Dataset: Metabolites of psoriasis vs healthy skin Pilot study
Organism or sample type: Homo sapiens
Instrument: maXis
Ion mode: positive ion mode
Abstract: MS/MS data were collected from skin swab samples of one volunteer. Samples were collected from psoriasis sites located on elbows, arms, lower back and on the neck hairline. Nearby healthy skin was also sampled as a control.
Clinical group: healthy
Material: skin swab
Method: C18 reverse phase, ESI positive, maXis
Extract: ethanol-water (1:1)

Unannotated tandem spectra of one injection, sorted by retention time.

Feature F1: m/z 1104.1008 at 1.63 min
mz_values <- c(1039.9180, 1011.5670, 1009.7722, 977.9175, 963.0914, 946.4817, 944.8677, 943.9828, 943.9742, 933.0805, 894.6748, 868.0350, 844.9442, 675.9230, 626.1769, 600.8833, 552.9350, 185.1043, 184.1035, 183.0993, 181.0816, 82.9433)
intensity_values <- c(9, 9, 8, 8, 12, 8, 8, 18, 12, 8, 12, 9, 11, 8, 11, 11, 8, 13, 9, 100, 22, 12)

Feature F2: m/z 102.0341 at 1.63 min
mz_values <- c(97.0290, 96.9840, 88.0212, 79.0239)
intensity_values <- c(100, 41, 99, 72)

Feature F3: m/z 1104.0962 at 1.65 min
mz_values <- c(1064.0062, 1061.9971, 1040.9310, 1039.9500, 967.0933, 962.8508, 960.0215, 944.0212, 921.9949, 911.7557, 850.1528, 829.7575, 597.6373, 573.4231, 441.9944, 371.0873, 309.1307, 261.1144, 184.1078, 183.0997, 181.8273, 181.0951)
intensity_values <- c(10, 7, 11, 14, 14, 7, 14, 10, 10, 12, 10, 13, 10, 15, 13, 10, 12, 13, 17, 100, 16, 15)

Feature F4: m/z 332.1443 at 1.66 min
mz_values <- c(317.2681, 316.1926, 315.1047, 295.2054, 283.0506, 246.9277, 179.1033, 168.0675, 167.0690, 150.0610, 149.0600, 107.0712, 105.0322)
intensity_values <- c(31, 22, 15, 36, 17, 35, 28, 21, 32, 35, 100, 27, 42)

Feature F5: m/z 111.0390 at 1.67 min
mz_values <- c(111.0425, 109.0385, 99.0149, 87.0030, 83.9202)
intensity_values <- c(24, 28, 46, 100, 44)

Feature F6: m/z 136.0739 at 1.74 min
mz_values <- c(136.0717, 122.0294)
intensity_values <- c(100, 28)

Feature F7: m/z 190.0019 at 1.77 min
mz_values <- c(178.9889, 173.1254, 173.0836, 172.9842, 172.1068, 167.9793, 165.9788, 164.0737, 162.0104, 154.9678, 152.9501, 143.9974, 143.1073, 139.9807, 137.0630, 124.0382, 109.0281, 95.0845, 84.9578)
intensity_values <- c(32, 51, 34, 34, 33, 100, 45, 31, 33, 43, 45, 93, 24, 46, 60, 43, 45, 43, 24)

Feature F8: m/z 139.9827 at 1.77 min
mz_values <- c(139.9837, 120.9798, 116.9641, 113.0965, 102.9704, 98.9554, 97.0981, 97.0662, 82.0297)
intensity_values <- c(100, 92, 36, 21, 38, 37, 38, 39, 51)

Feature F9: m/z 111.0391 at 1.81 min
mz_values <- c(99.0148, 98.9694, 97.0290, 88.0225, 87.0039, 79.0186)
intensity_values <- c(40, 17, 50, 100, 29, 42)

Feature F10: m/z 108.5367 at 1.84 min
mz_values <- c(107.0178, 98.0146, 96.0057, 90.9454, 89.0557)
intensity_values <- c(95, 90, 98, 100, 24)

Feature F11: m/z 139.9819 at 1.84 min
mz_values <- c(139.9798, 127.0542, 121.0411, 120.9792, 119.0134, 116.9667, 111.0845, 103.9714, 102.9694, 99.1119, 98.9517, 97.9595, 97.0663, 95.0865, 84.9571)
intensity_values <- c(100, 35, 31, 40, 37, 42, 27, 31, 40, 16, 30, 28, 38, 31, 32)

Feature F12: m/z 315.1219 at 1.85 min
mz_values <- c(242.1993, 204.0212, 182.9497, 181.0803, 180.9920, 171.0601, 150.0677, 149.0611, 147.0872, 123.0396, 105.0689, 102.0888)
intensity_values <- c(30, 42, 28, 45, 35, 44, 36, 100, 31, 12, 25, 41)

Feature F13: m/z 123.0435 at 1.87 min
mz_values <- c(109.0365, 102.0304, 100.0330, 95.0904, 95.0652, 92.0273, 91.0269, 88.0233)
intensity_values <- c(35, 25, 100, 27, 24, 32, 36, 28)

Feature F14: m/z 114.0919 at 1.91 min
mz_values <- c(114.0914, 103.0329)
intensity_values <- c(100, 18)

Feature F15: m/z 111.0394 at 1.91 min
mz_values <- c(107.0197, 102.0344, 100.0362, 99.0128, 93.0407, 88.0267, 79.0173)
intensity_values <- c(82, 82, 100, 56, 60, 72, 77)

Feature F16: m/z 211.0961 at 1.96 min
mz_values <- c(211.0937, 195.1227, 194.9414, 193.1470, 193.0862, 176.1017, 171.1042, 169.0783, 168.9889, 167.0665, 165.0913, 153.0558, 151.1117, 149.1290, 149.0589, 139.0766, 125.9875, 107.0651, 105.0302, 86.9502, 85.0678)
intensity_values <- c(67, 81, 43, 57, 53, 42, 44, 42, 50, 34, 27, 40, 46, 31, 100, 40, 64, 38, 47, 53, 53)

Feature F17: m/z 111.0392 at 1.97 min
mz_values <- c(99.0139, 90.0225, 88.0277, 87.0039)
intensity_values <- c(100, 43, 97, 66)

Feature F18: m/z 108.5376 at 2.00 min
mz_values <- c(98.0283, 96.0095)
intensity_values <- c(29, 100)

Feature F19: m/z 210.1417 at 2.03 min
mz_values <- c(194.1567, 193.1497, 193.1165, 191.0172, 179.0767, 167.0356, 164.0711, 149.0590, 135.0780, 125.0321, 105.0362, 85.0660)
intensity_values <- c(34, 20, 28, 26, 41, 32, 31, 100, 33, 27, 34, 41)

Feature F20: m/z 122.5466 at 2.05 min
mz_values <- c(111.0373, 109.0821, 108.9991, 102.0285, 100.0403, 97.0260, 91.0269, 89.0275, 88.0222, 79.0196, 78.9303)
intensity_values <- c(86, 40, 59, 84, 42, 100, 69, 79, 78, 96, 33)

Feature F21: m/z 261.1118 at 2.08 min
mz_values <- c(261.1143, 245.1037, 243.2336, 243.1592, 243.1313, 243.0383, 238.9954, 228.0896, 227.1299, 225.1061, 216.0835, 209.1499, 209.1212, 202.0101, 133.1007, 120.8792, 119.0871, 108.9887, 99.0367)
intensity_values <- c(100, 36, 21, 47, 45, 28, 38, 55, 34, 42, 35, 21, 32, 48, 37, 43, 47, 5, 50)

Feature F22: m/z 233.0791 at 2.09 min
mz_values <- c(233.0799, 231.1079, 219.0420, 217.1052, 217.0342, 214.0630, 208.9803, 207.0393, 197.1404, 197.1152, 191.0117, 184.0672, 180.1238, 179.0023, 173.1254, 127.1057, 101.0689)
intensity_values <- c(100, 27, 30, 32, 25, 9, 25, 19, 11, 12, 28, 28, 27, 19, 15, 5, 34)

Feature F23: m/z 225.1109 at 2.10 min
mz_values <- c(225.1105, 222.2548, 209.1470, 208.1506, 207.1337, 204.2114, 200.9688, 191.0667, 182.9818, 179.1087, 167.0742, 166.0941, 161.1079, 159.9719, 153.9573, 149.0951, 143.1026, 143.0574, 142.9576, 141.9586, 139.0719, 137.0933)
intensity_values <- c(100, 22, 37, 70, 30, 30, 29, 48, 26, 21, 40, 28, 26, 21, 50, 70, 33, 40, 36, 23, 23, 30)

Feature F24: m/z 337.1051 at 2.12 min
mz_values <- c(337.1019, 335.1471, 293.1357, 281.1440, 276.0871, 267.1138, 219.0655, 205.9223, 191.0859, 185.0908, 177.1135, 173.1490, 135.9691)
intensity_values <- c(100, 58, 11, 18, 24, 22, 23, 17, 31, 38, 19, 31, 25)

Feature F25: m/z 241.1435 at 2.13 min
mz_values <- c(241.1460, 238.0988, 225.1419, 223.1299, 213.1159, 207.1431, 205.1186, 205.0873, 204.0722, 186.0521, 183.1028, 167.1076, 165.1270, 156.0735, 137.0980, 133.1006, 132.1003, 123.1184, 107.0980, 102.0872, 99.0762, 99.0426)
intensity_values <- c(100, 45, 52, 47, 45, 55, 68, 57, 54, 39, 35, 47, 36, 38, 54, 39, 43, 45, 52, 38, 47, 63)

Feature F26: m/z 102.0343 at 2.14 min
mz_values <- c(99.5279, 97.0291, 90.5269, 88.0231, 87.9429)
intensity_values <- c(100, 49, 39, 49, 45)

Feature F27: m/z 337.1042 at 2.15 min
mz_values <- c(337.1071, 335.1108, 319.2898, 313.9978, 300.1548, 285.1180, 283.1912, 258.1133, 257.0317, 255.1134, 248.1977, 247.7938, 235.0107, 223.0885, 211.0662, 205.1216, 192.0655, 151.0898, 137.0585, 136.0387, 127.0721, 117.0910)
intensity_values <- c(100, 40, 49, 34, 66, 24, 69, 56, 31, 38, 30, 48, 49, 54, 47, 45, 31, 45, 43, 45, 66, 37)

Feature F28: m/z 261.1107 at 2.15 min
mz_values <- c(245.1122, 244.1274, 243.1871, 227.2498, 227.1299, 226.1782, 225.1479, 225.1013, 219.0362, 216.9845, 213.0579, 209.1183, 191.1574, 176.9761, 153.0534, 139.0842, 127.1080, 97.1035)
intensity_values <- c(54, 59, 34, 11, 52, 62, 100, 36, 40, 59, 72, 71, 62, 49, 66, 67, 64, 62)

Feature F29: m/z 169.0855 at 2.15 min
mz_values <- c(169.0845, 151.0963, 144.9612, 141.0506, 128.9547, 127.0340, 123.0770, 109.0302)
intensity_values <- c(100, 69, 57, 41, 32, 49, 40, 34)

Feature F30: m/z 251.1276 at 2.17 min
mz_values <- c(245.1037, 235.2455, 235.1510, 233.1525, 232.9339, 230.0032, 216.2180, 215.1302, 212.0552, 207.0909, 193.1186, 192.1179, 157.1135, 153.0879, 107.0528)
intensity_values <- c(46, 37, 70, 26, 46, 60, 7, 85, 19, 59, 60, 27, 64, 73, 100)

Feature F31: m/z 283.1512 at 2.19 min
mz_values <- c(283.1514, 281.0608, 267.1511, 266.1498, 265.1357, 261.0631, 247.1402, 225.2195, 224.0634, 223.0923, 221.0798, 213.1217, 204.9963, 199.0979, 177.0104, 166.1351, 161.0953, 139.0368, 101.0689)
intensity_values <- c(100, 27, 27, 29, 17, 5, 25, 24, 30, 53, 22, 37, 22, 33, 27, 31, 35, 25, 28)

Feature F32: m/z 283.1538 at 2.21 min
mz_values <- c(283.1514, 281.1275, 266.1531, 265.1447, 259.1299, 259.0179, 257.1655, 244.0652, 215.0560, 206.1307, 197.0567, 183.1056, 178.0355, 177.1136, 153.0509, 149.0902, 137.0980, 123.0461, 119.0459, 113.1008, 105.0730, 95.0807)
intensity_values <- c(100, 14, 16, 18, 17, 18, 15, 26, 14, 22, 19, 15, 17, 34, 20, 19, 23, 17, 19, 20, 18, 17)

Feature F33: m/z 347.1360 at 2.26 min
mz_values <- c(307.3576, 283.0304, 267.1169, 264.1265, 247.9250, 239.0536, 233.1097, 227.1717, 218.0486, 215.1171, 211.1036, 211.0804, 199.0428, 189.0468, 188.1104, 187.0240, 186.0859, 185.0795, 172.0598, 170.0552, 154.0608, 153.0542)
intensity_values <- c(18, 16, 15, 22, 14, 15, 22, 15, 22, 21, 15, 20, 15, 17, 16, 14, 15, 100, 19, 18, 18, 33)

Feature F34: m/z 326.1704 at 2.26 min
mz_values <- c(326.1733, 322.9445, 309.2250, 308.1632, 307.8875, 307.2251, 291.1987, 291.0291, 285.3293, 281.1686, 280.1651, 265.1516, 265.0287, 262.1562, 251.1187, 247.2431, 227.1627, 209.1325, 181.0507, 123.1188, 114.0930, 93.0657)
intensity_values <- c(88, 13, 21, 38, 40, 39, 39, 19, 33, 37, 100, 30, 22, 40, 45, 41, 23, 31, 38, 45, 55, 32)

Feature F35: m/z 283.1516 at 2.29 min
mz_values <- c(283.1488, 273.0729, 267.7705, 267.1203, 265.1420, 255.2720, 253.0978, 240.2662, 239.0352, 238.2306, 237.1824, 233.2160, 201.1153, 193.0723, 188.1186, 165.1091, 125.0543, 117.0157, 113.1282, 111.9788, 101.0609, 93.0676)
intensity_values <- c(100, 27, 29, 34, 70, 35, 29, 29, 37, 27, 31, 30, 31, 23, 25, 27, 24, 32, 25, 31, 32, 29)

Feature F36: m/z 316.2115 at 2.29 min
mz_values <- c(299.8550, 265.1462, 265.0384, 250.0865, 227.0896, 209.0767, 197.0773, 195.0580, 194.0569, 181.1176, 179.0368, 176.1175, 167.0701, 155.0866, 153.0607, 150.0749, 149.0598, 133.0571, 115.9815, 115.0392, 102.1088, 102.0907)
intensity_values <- c(35, 33, 33, 38, 40, 57, 33, 34, 35, 33, 38, 34, 54, 49, 46, 35, 95, 44, 33, 34, 36, 100)

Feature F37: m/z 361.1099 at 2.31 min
mz_values <- c(359.1412, 343.1721, 334.8560, 332.2130, 322.1699, 321.1716, 316.1078, 259.0242, 239.1337, 237.1060, 237.0325, 221.0650, 216.1302, 211.0762, 209.0780, 193.0862, 182.0580, 181.0513, 167.0676, 164.0869, 163.0664, 153.0558)
intensity_values <- c(50, 79, 55, 42, 56, 56, 56, 49, 45, 41, 48, 45, 50, 51, 54, 56, 40, 100, 44, 55, 46, 40)

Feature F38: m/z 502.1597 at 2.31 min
mz_values <- c(502.1614, 499.2021, 473.0177, 450.2451, 371.0606, 370.1077, 367.1077, 326.1787, 287.0783, 285.1851, 279.1344, 271.0368, 258.9890, 257.0985, 227.1239, 205.0361, 171.0730, 169.0457, 150.0676, 149.0538, 145.0473, 142.0676)
intensity_values <- c(100, 49, 38, 45, 34, 39, 50, 37, 40, 41, 38, 36, 52, 42, 41, 34, 37, 39, 34, 35, 43, 36)

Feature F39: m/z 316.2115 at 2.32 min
mz_values <- c(316.2128, 284.1285, 283.1476, 281.1059, 274.0706, 265.1421, 251.0976, 235.1021, 223.0884, 217.0472, 209.0812, 197.0807, 194.0598, 183.0988, 149.0878, 149.0599, 136.0803, 128.1050, 123.1189, 109.0676, 103.0935, 102.0927)
intensity_values <- c(100, 10, 10, 11, 13, 12, 14, 13, 11, 12, 21, 20, 15, 12, 14, 25, 12, 11, 15, 10, 9, 30)

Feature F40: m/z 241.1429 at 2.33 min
mz_values <- c(241.1430, 237.0447, 225.1477, 224.0990, 223.1715, 223.1151, 223.0913, 207.1336, 204.0495, 197.1122, 184.0698, 163.1024, 161.1356, 155.0693, 154.9901, 149.0960, 147.1112, 125.0966, 114.0648, 109.0966, 85.0623, 84.0405)
intensity_values <- c(100, 34, 35, 36, 50, 48, 55, 38, 56, 35, 43, 36, 43, 51, 38, 45, 40, 36, 52, 33, 47, 43)

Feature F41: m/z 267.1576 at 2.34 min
mz_values <- c(267.1591, 250.1117, 249.1725, 249.1474, 249.1223, 246.8808, 231.1199, 227.1328, 226.0436, 201.0589, 192.0902, 191.1436, 191.0667, 185.1124, 164.1501, 164.0660, 135.0780, 111.0760, 99.0030, 98.0657)
intensity_values <- c(100, 46, 61, 49, 37, 40, 24, 55, 67, 44, 58, 45, 45, 50, 58, 45, 63, 45, 63, 55)

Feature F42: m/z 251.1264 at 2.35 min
mz_values <- c(251.1273, 241.0836, 233.0643, 225.0017, 217.1572, 217.1074, 215.1260, 211.9827, 206.0850, 199.1131, 197.1125, 192.9840, 187.0514, 184.0294, 171.1224, 170.0864, 151.1435, 145.1024, 137.0934, 101.0609, 89.8793, 86.0332)
intensity_values <- c(100, 12, 21, 11, 14, 13, 13, 15, 19, 14, 6, 13, 7, 13, 21, 13, 17, 15, 17, 10, 8, 18)

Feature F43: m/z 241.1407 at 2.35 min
mz_values <- c(241.1432, 224.1259, 223.0617, 222.1630, 222.0830, 219.0803, 213.0260, 182.7937, 181.0856, 181.0454, 179.0715, 177.0924, 165.0913, 164.0788, 163.0694, 149.0951, 147.0799, 143.1074, 125.0936, 123.0770, 117.0394, 115.0713)
intensity_values <- c(100, 37, 47, 38, 52, 59, 36, 58, 55, 59, 38, 53, 63, 52, 56, 36, 51, 63, 35, 32, 50, 54)

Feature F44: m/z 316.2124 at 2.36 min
mz_values <- c(288.0762, 281.1409, 281.0958, 263.0960, 255.0308, 251.0621, 250.1118, 249.0816, 228.0836, 227.1239, 227.0925, 209.0809, 204.0836, 197.0793, 191.0722, 184.0699, 177.0501, 169.0819, 167.0694, 149.0579, 131.0878, 95.0458)
intensity_values <- c(61, 48, 89, 63, 57, 45, 54, 50, 52, 57, 89, 70, 48, 100, 50, 45, 45, 43, 46, 84, 49, 43)

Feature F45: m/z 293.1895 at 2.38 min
mz_values <- c(293.1889, 277.1022, 275.0906, 255.0722, 228.0447, 223.1360, 209.0925, 205.0390, 202.1105, 201.1211, 193.1407, 183.9055, 179.1088, 169.0820, 162.0809, 159.0656, 155.0694, 128.1064, 124.1136, 109.0303, 102.0906, 101.0629)
intensity_values <- c(94, 31, 41, 46, 30, 26, 39, 24, 100, 49, 26, 27, 34, 37, 27, 32, 30, 32, 26, 36, 32, 35)

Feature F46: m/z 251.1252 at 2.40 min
mz_values <- c(251.1236, 235.0504, 234.9498, 229.0712, 219.0951, 217.1456, 215.1261, 209.0925, 207.0651, 203.0626, 201.0478, 173.0941, 147.8718, 147.1161, 145.0953, 143.1050, 140.9609, 119.0308, 113.0585, 95.0826)
intensity_values <- c(100, 23, 23, 25, 15, 19, 16, 27, 11, 18, 30, 14, 11, 13, 3, 28, 21, 27, 20, 23)

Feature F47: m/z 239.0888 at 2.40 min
mz_values <- c(239.0914, 223.1241, 223.0262, 204.0496, 199.0627, 193.0563, 166.0506, 163.0441, 134.1003, 133.0847)
intensity_values <- c(100, 47, 24, 31, 37, 29, 22, 15, 41, 42)

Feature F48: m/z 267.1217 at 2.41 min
mz_values <- c(267.1223, 265.1519, 251.9923, 251.1788, 251.1315, 249.1086, 233.1524, 232.1245, 232.0094, 231.1312, 221.1183, 221.0562, 192.0050, 178.0488, 167.1180, 163.0415, 161.0979, 146.0595, 139.0790, 120.0785, 109.0572, 99.0506)
intensity_values <- c(100, 18, 23, 23, 26, 64, 34, 24, 31, 43, 37, 26, 37, 31, 52, 27, 26, 26, 47, 36, 34, 32)

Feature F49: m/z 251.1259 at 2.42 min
mz_values <- c(251.1276, 242.8617, 217.1397, 216.9347, 216.0922, 209.1442, 207.0536, 205.0304, 195.0997, 193.0903, 185.0448, 151.1044, 149.1340, 145.0593, 125.0966, 119.1262)
intensity_values <- c(100, 18, 13, 9, 18, 5, 9, 18, 10, 14, 20, 14, 14, 16, 12, 16)

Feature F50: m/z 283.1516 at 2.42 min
mz_values <- c(283.1528, 281.1308, 272.1966, 270.8601, 268.1677, 267.1042, 265.1387, 240.1277, 225.1867, 225.1151, 222.0860, 220.9912, 209.1126, 189.0961, 185.1287, 185.0016, 183.0921, 170.0916, 149.1340, 133.0640, 133.0480, 109.0655)
intensity_values <- c(100, 45, 50, 27, 35, 49, 61, 28, 50, 27, 32, 36, 41, 37, 29, 36, 31, 42, 41, 19, 38, 46)

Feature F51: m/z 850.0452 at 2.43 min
mz_values <- c(850.0496, 812.2482, 807.9974, 801.3165, 781.2581, 634.0666, 557.9671, 543.9315, 542.9675, 520.0351, 503.1025, 461.1172, 453.1648, 451.9649, 410.9911, 395.0720, 342.0498, 337.9407, 332.9744, 285.1046, 253.1422, 215.1173)
intensity_values <- c(58, 43, 100, 35, 37, 44, 38, 38, 37, 34, 34, 38, 32, 40, 32, 33, 45, 39, 36, 48, 40, 47)

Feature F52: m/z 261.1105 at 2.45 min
mz_values <- c(261.1103, 251.0810, 245.1285, 227.1617, 227.1249, 226.0885, 225.1121, 219.0685, 209.1183, 207.1051, 189.0496, 180.1104, 174.0762, 169.1233, 159.9719, 153.0288, 151.1093, 151.0800, 144.1079, 139.0766, 113.0627, 101.0769)
intensity_values <- c(100, 31, 25, 52, 23, 22, 21, 27, 44, 26, 23, 22, 32, 29, 27, 28, 25, 21, 26, 27, 22, 26)

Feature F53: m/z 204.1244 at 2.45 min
mz_values <- c(192.0572, 189.0359, 188.0941, 187.0961, 185.0827, 184.9123, 182.0553, 180.0224, 169.0871, 162.0302, 144.0006, 143.1121, 123.0800, 109.0613, 88.9075)
intensity_values <- c(61, 24, 49, 100, 40, 52, 57, 41, 46, 49, 67, 42, 78, 55, 33)

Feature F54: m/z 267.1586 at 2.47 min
mz_values <- c(267.1603, 265.1582, 249.1123, 249.0909, 236.9406, 231.1199, 213.1303, 209.1211, 203.0738, 200.0651, 189.0988, 180.9999, 175.0401, 170.0630, 161.1356, 143.0907, 113.0606, 111.0802, 109.0634, 105.0322, 99.0406, 93.1156)
intensity_values <- c(100, 46, 34, 46, 43, 27, 25, 42, 26, 43, 35, 26, 30, 30, 37, 30, 29, 26, 26, 43, 32, 31)

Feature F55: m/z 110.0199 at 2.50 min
mz_values <- c(99.9150, 99.0182, 98.0125, 97.0642, 88.0193)
intensity_values <- c(19, 78, 100, 18, 80)

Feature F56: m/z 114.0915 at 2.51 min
mz_values <- c(114.1179, 114.0927, 114.0308)
intensity_values <- c(24, 100, 20)

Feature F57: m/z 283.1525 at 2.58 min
mz_values <- c(283.1514, 266.1454, 265.1422, 264.1008, 251.0865, 247.1402, 243.0600, 233.0795, 231.0928, 208.1019, 196.1340, 195.0692, 191.0585, 151.1582, 151.0726, 143.1431, 141.0954, 135.0781, 133.0502, 123.0836, 100.0721, 86.0590)
intensity_values <- c(100, 20, 29, 16, 21, 18, 20, 23, 19, 20, 19, 22, 17, 20, 20, 19, 21, 19, 17, 17, 18, 15)

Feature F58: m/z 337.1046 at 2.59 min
mz_values <- c(337.1073, 335.1726, 321.2073, 321.1324, 313.0720, 309.0854, 301.2061, 291.1311, 284.0381, 277.0525, 275.1597, 271.1284, 265.1842, 252.9556, 251.1201, 208.1392, 201.1097, 193.1360, 182.0553, 181.0562, 179.0661, 151.0947)
intensity_values <- c(100, 23, 33, 30, 23, 33, 24, 28, 33, 29, 28, 35, 24, 25, 30, 30, 24, 45, 32, 27, 26, 23)

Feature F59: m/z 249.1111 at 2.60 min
mz_values <- c(232.1305, 231.1231, 229.0785, 219.0921, 216.1331, 215.0881, 213.1478, 213.1227, 210.0796, 205.1244, 203.0965, 201.0026, 199.0738, 187.0731, 185.0800, 175.1060, 170.0942)
intensity_values <- c(100, 65, 56, 37, 56, 49, 37, 56, 46, 56, 61, 37, 50, 26, 41, 50, 15)

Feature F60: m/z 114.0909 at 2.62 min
mz_values <- c(114.0899, 104.9426)
intensity_values <- c(100, 14)

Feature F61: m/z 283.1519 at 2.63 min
mz_values <- c(283.1534, 267.1625, 267.0229, 266.1389, 266.0557, 265.1418, 229.0664, 222.1185, 207.1851, 185.1124, 177.1638, 175.0480, 165.0887, 157.1233, 153.0952, 140.0677, 135.0827, 129.0902, 123.0814, 99.0446, 97.0995, 81.0675)
intensity_values <- c(100, 12, 14, 13, 15, 27, 11, 15, 11, 15, 12, 16, 12, 13, 16, 12, 14, 13, 11, 12, 11, 14)

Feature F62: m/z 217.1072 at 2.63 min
mz_values <- c(215.1376, 211.0632, 199.1327, 183.1013, 181.1203, 157.0835, 135.0873, 115.0776, 101.0609, 97.1015, 84.0988)
intensity_values <- c(49, 25, 11, 48, 100, 50, 54, 36, 50, 61, 32)

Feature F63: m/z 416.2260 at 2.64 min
mz_values <- c(416.2237, 414.2780, 330.0822, 300.1546, 296.0941, 268.0666, 257.0443, 228.1256, 225.1538, 216.1209, 215.0385, 213.1623, 211.1470, 205.0886, 202.1456, 193.0889, 187.1329, 159.0655, 155.1015, 133.0846, 123.1160, 102.0959)
intensity_values <- c(100, 31, 23, 22, 28, 29, 21, 24, 29, 67, 26, 22, 23, 28, 25, 21, 21, 25, 25, 24, 45, 26)
